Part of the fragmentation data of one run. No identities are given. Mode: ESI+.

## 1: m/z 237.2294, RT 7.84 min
149.131 100 | 219.209 87 | 235.129 53 | 123.114 41 | 135.115 40 | 109.101 37 | 220.216 31 | 95.084 28 | 137.127 27 | 125.095 27 | 193.101 22 | 121.103 21 | 139.104 20 | 123.133 19 | 97.100 18 | 176.128 18 | 172.073 18 | 163.153 18 | 182.116 18 | 136.120 17 | 142.085 17 | 204.109 17

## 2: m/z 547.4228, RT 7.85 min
293.178 100 | 311.188 34 | 312.189 16 | 545.368 13 | 294.184 11 | 329.197 10 | 299.194 8 | 205.081 8 | 421.193 7 | 420.202 6 | 156.098 6 | 206.075 6 | 206.053 6 | 197.151 6 | 321.986 5 | 423.203 5 | 152.037 5 | 296.714 5 | 361.280 5 | 213.056 5 | 238.078 5 | 384.190 5

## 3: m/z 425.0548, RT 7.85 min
423.042 100 | 389.060 80 | 423.268 68 | 387.060 53 | 311.181 50 | 171.122 50 | 387.117 42 | 312.198 36 | 329.201 34 | 196.044 33 | 367.225 32 | 240.072 29 | 391.062 28 | 294.179 27 | 388.070 27 | 410.332 26 | 414.450 26 | 391.291 25 | 419.213 25 | 346.303 25 | 224.125 24 | 237.228 23

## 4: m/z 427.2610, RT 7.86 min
425.039 100 | 389.064 38 | 315.120 19 | 367.221 16 | 189.012 11 | 301.143 11 | 391.060 9 | 387.066 8 | 390.067 8 | 372.042 8 | 167.104 8 | 175.110 8 | 424.277 6 | 197.038 6 | 425.177 6 | 311.290 6 | 345.239 5 | 316.124 5 | 152.157 5 | 347.257 5 | 397.656 5 | 425.240 5

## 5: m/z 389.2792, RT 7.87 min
293.175 100 | 231.173 84 | 274.144 76 | 387.035 73 | 261.150 72 | 258.128 71 | 311.188 70 | 303.139 68 | 302.152 65 | 149.024 63 | 167.038 62 | 312.145 62 | 312.314 60 | 326.171 60 | 309.145 58 | 209.089 57 | 286.101 53 | 251.106 52 | 175.107 51 | 124.003 50 | 192.104 50 | 173.099 48

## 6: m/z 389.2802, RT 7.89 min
213.161 100 | 131.033 94 | 261.139 94 | 293.180 87 | 371.758 82 | 255.128 79 | 153.094 77 | 261.259 77 | 307.220 77 | 332.659 77 | 323.252 74 | 130.064 73 | 151.101 73 | 217.120 73 | 369.234 73 | 169.108 71 | 179.142 71 | 371.218 71 | 387.273 71 | 344.253 69 | 192.112 66 | 234.133 66

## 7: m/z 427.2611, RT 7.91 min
359.250 100 | 367.222 46 | 220.937 34 | 182.114 27 | 425.036 25 | 340.189 24 | 315.120 24 | 389.121 24 | 316.121 23 | 301.136 23 | 226.950 21 | 345.234 21 | 425.371 20 | 157.976 18 | 262.105 18 | 211.104 17 | 146.848 17 | 346.245 17 | 115.108 17 | 121.101 17 | 246.151 17 | 351.246 16

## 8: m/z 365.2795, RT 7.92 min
179.067 100 | 363.250 31 | 235.129 15 | 324.279 11 | 283.176 10 | 179.038 10 | 121.104 10 | 336.266 9 | 286.107 9 | 339.250 9 | 342.764 8 | 326.157 8 | 310.923 8 | 132.956 8 | 91.054 7 | 161.081 7 | 138.971 7 | 191.142 7 | 305.215 7 | 247.123 7 | 347.260 7 | 145.008 7

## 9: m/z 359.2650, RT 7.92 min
262.258 100 | 167.103 87 | 133.100 80 | 199.143 80 | 105.072 79 | 313.169 75 | 319.203 75 | 345.725 75 | 220.216 73 | 160.886 72 | 289.145 72 | 293.221 72 | 111.116 69 | 203.047 68 | 123.078 66 | 328.263 66 | 285.280 65 | 261.268 63 | 183.030 62 | 223.069 62 | 173.059 61 | 225.152 61

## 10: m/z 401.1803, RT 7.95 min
321.238 100 | 322.244 27 | 235.209 7 | 399.267 7 | 325.097 7 | 399.310 7 | 399.171 7 | 321.290 6 | 125.105 6 | 221.085 6 | 163.075 6 | 139.053 6 | 275.905 6 | 149.053 6 | 167.103 6 | 121.106 6 | 130.075 6 | 323.222 6 | 360.265 6 | 397.294 6 | 151.079 6 | 225.065 6

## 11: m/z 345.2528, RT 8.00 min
305.242 100 | 281.180 77 | 257.192 73 | 191.118 67 | 249.080 67 | 301.153 66 | 151.148 63 | 200.207 63 | 204.177 63 | 322.662 62 | 343.129 59 | 203.101 57 | 337.197 57 | 257.147 56 | 241.116 55 | 201.129 54 | 239.139 54 | 288.080 54 | 135.045 52 | 203.149 52 | 343.233 52 | 167.097 51

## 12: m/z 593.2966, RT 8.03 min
578.252 100 | 591.366 58 | 575.263 52 | 186.113 51 | 549.254 46 | 565.265 45 | 138.020 41 | 373.172 41 | 426.255 41 | 579.247 40 | 521.254 38 | 564.276 38 | 469.254 37 | 199.155 36 | 231.058 36 | 375.251 36 | 550.250 36 | 149.023 35 | 341.181 34 | 299.133 33 | 161.134 33 | 538.286 33

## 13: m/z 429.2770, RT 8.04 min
226.946 100 | 427.251 94 | 427.295 86 | 349.267 76 | 382.670 66 | 375.247 60 | 170.118 58 | 193.153 58 | 189.016 52 | 220.943 52 | 405.213 52 | 413.313 51 | 105.079 50 | 151.074 49 | 277.166 49 | 283.193 47 | 359.176 47 | 178.921 46 | 274.067 46 | 281.187 46 | 331.284 46 | 426.753 46

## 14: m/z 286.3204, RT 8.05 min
243.229 100 | 187.108 10 | 225.223 10 | 281.186 10 | 262.250 9 | 220.937 9 | 137.130 8 | 251.198 8 | 268.300 8 | 229.075 8 | 226.225 7 | 89.067 7 | 141.957 7 | 158.114 7 | 208.218 7 | 221.251 7 | 244.233 7 | 267.100 7 | 284.307 7 | 105.066 7 | 109.099 7 | 143.140 7

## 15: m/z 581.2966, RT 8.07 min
553.275 100 | 579.254 87 | 553.248 62 | 451.168 46 | 435.224 44 | 554.282 44 | 453.220 42 | 525.253 42 | 535.232 39 | 552.232 37 | 554.242 34 | 466.232 33 | 454.233 28 | 464.220 28 | 479.211 27 | 554.342 26 | 553.153 24 | 120.096 22 | 126.026 22 | 437.239 22 | 137.137 21 | 458.316 21

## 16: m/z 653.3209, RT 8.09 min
579.257 100 | 581.269 34 | 580.261 32 | 505.230 15 | 625.272 14 | 478.194 13 | 651.315 12 | 480.202 12 | 479.211 12 | 537.225 12 | 491.207 11 | 552.227 11 | 345.243 11 | 349.276 11 | 637.311 10 | 620.300 10 | 419.185 9 | 551.232 9 | 383.169 9 | 465.192 9 | 538.243 9 | 651.062 9

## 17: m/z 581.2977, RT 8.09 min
553.277 100 | 553.240 76 | 452.223 72 | 579.260 71 | 554.276 58 | 509.288 52 | 535.234 50 | 453.228 48 | 465.189 38 | 454.261 36 | 510.291 34 | 554.239 34 | 525.250 32 | 451.170 30 | 539.267 28 | 466.193 28 | 579.348 27 | 480.205 26 | 209.137 25 | 481.251 24 | 491.237 23 | 278.264 22

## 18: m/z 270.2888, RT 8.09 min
192.029 100 | 102.094 63 | 159.074 56 | 56.943 53 | 158.152 51 | 206.101 50 | 91.060 48 | 167.095 46 | 173.030 46 | 249.117 46 | 253.113 46 | 268.113 44 | 214.162 43 | 214.217 43 | 117.073 41 | 253.208 41 | 175.034 39 | 258.154 39 | 228.238 38 | 125.089 37 | 135.048 37 | 206.193 37

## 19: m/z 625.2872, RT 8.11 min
623.243 100 | 565.242 94 | 261.139 92 | 288.915 80 | 309.257 73 | 623.380 71 | 539.256 70 | 195.086 68 | 523.235 68 | 538.256 66 | 452.226 62 | 623.107 60 | 492.216 57 | 299.198 56 | 375.701 56 | 395.186 56 | 332.074 55 | 335.164 55 | 477.990 54 | 482.071 54 | 374.067 53 | 587.290 53

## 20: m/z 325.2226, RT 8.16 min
277.218 100 | 319.186 64 | 282.177 59 | 287.189 54 | 299.188 53 | 281.175 52 | 305.282 50 | 323.250 47 | 285.271 46 | 271.188 44 | 280.220 43 | 258.147 42 | 288.135 37 | 267.159 37 | 163.151 36 | 152.150 35 | 262.206 35 | 149.130 34 | 161.134 34 | 323.213 34 | 245.224 33 | 125.095 31

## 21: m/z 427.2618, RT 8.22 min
425.286 100 | 301.141 8 | 349.267 6 | 368.251 5 | 133.098 4 | 346.241 4 | 129.076 4 | 334.164 3 | 258.944 3 | 415.254 3 | 191.002 3 | 202.098 3 | 241.162 3 | 331.691 3 | 187.051 3 | 199.177 3 | 409.346 3 | 143.083 3 | 369.246 3 | 346.192 3 | 189.011 3 | 210.066 3

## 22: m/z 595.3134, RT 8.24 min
562.289 100 | 561.284 92 | 578.298 76 | 563.291 55 | 521.249 53 | 547.264 49 | 549.287 45 | 548.268 44 | 549.249 40 | 534.252 39 | 465.225 38 | 475.202 37 | 386.182 34 | 525.267 33 | 577.277 32 | 563.338 31 | 392.241 31 | 550.248 31 | 565.259 30 | 447.179 29 | 488.258 29 | 392.209 28

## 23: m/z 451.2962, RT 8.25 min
389.276 100 | 413.183 64 | 188.043 29 | 146.065 27 | 427.218 23 | 319.082 22 | 150.131 21 | 273.025 21 | 285.132 21 | 384.050 21 | 390.282 20 | 269.088 20 | 315.201 20 | 166.032 20 | 343.030 20 | 414.183 20 | 275.199 19 | 385.850 19 | 409.897 19 | 427.296 19 | 430.676 19 | 292.050 18

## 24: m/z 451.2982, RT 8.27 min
389.279 100 | 413.187 29 | 390.284 18 | 393.201 16 | 169.133 15 | 295.160 14 | 449.339 13 | 107.087 13 | 413.253 12 | 197.135 11 | 413.002 10 | 259.120 10 | 420.314 10 | 448.342 10 | 213.126 10 | 207.074 9 | 261.024 9 | 417.123 9 | 433.275 9 | 97.986 9 | 145.102 9 | 256.318 9

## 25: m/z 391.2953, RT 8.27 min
251.045 100 | 177.124 37 | 252.046 21 | 191.140 20 | 389.194 15 | 360.294 15 | 99.899 15 | 246.861 14 | 330.267 14 | 177.168 14 | 145.064 13 | 178.134 13 | 298.036 13 | 301.250 13 | 322.698 13 | 174.900 12 | 389.290 12 | 153.087 12 | 233.039 12 | 263.126 12 | 156.123 12 | 195.106 12

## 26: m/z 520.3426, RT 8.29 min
451.281 100 | 389.227 52 | 292.185 44 | 406.265 41 | 452.283 40 | 518.380 34 | 199.102 34 | 518.307 33 | 285.146 33 | 196.061 29 | 301.233 29 | 197.135 28 | 251.201 28 | 149.128 27 | 468.229 26 | 165.051 25 | 219.180 25 | 321.173 25 | 374.253 25 | 101.016 25 | 291.044 25 | 407.282 25

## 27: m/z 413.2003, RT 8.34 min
273.028 100 | 411.326 48 | 274.029 31 | 352.303 25 | 411.365 23 | 156.096 22 | 153.013 21 | 320.168 21 | 367.179 21 | 313.293 20 | 313.050 19 | 331.064 19 | 208.190 18 | 272.994 18 | 332.107 18 | 342.827 18 | 211.138 18 | 299.202 18 | 339.962 18 | 161.094 17 | 200.993 17 | 314.139 17

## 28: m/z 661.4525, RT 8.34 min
259.132 100 | 529.348 73 | 659.408 62 | 295.208 60 | 403.285 60 | 161.058 60 | 277.208 56 | 455.320 55 | 525.382 54 | 429.295 51 | 289.108 50 | 168.064 49 | 374.269 43 | 628.406 43 | 547.313 42 | 192.068 41 | 331.114 41 | 343.144 40 | 433.179 40 | 206.121 37 | 271.168 37 | 366.192 37

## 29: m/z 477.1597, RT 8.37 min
249.091 100 | 251.088 61 | 450.131 45 | 448.133 31 | 475.144 21 | 452.127 14 | 250.094 13 | 213.115 12 | 252.091 11 | 451.130 10 | 253.086 10 | 449.136 8 | 407.087 6 | 453.132 5 | 409.082 5 | 373.067 5 | 405.095 5 | 475.323 4 | 215.112 4 | 413.177 4 | 275.114 4 | 454.125 3

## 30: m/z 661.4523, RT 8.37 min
530.348 100 | 529.345 83 | 621.359 81 | 161.063 70 | 628.904 61 | 259.134 58 | 659.390 58 | 429.299 55 | 331.172 48 | 511.356 48 | 226.951 47 | 287.199 45 | 311.200 43 | 179.086 41 | 397.175 41 | 412.217 41 | 162.062 40 | 215.034 40 | 544.657 40 | 245.116 39 | 527.222 39 | 391.221 38

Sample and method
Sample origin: Cyanobacteria
MS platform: maXis
Study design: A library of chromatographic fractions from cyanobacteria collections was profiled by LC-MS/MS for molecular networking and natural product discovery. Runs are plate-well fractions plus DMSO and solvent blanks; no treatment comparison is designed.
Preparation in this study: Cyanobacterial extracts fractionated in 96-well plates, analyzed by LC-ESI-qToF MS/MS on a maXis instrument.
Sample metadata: method: LC-ESI-qToF MS/MS, maXis
Title: Cyanobacteria
Repository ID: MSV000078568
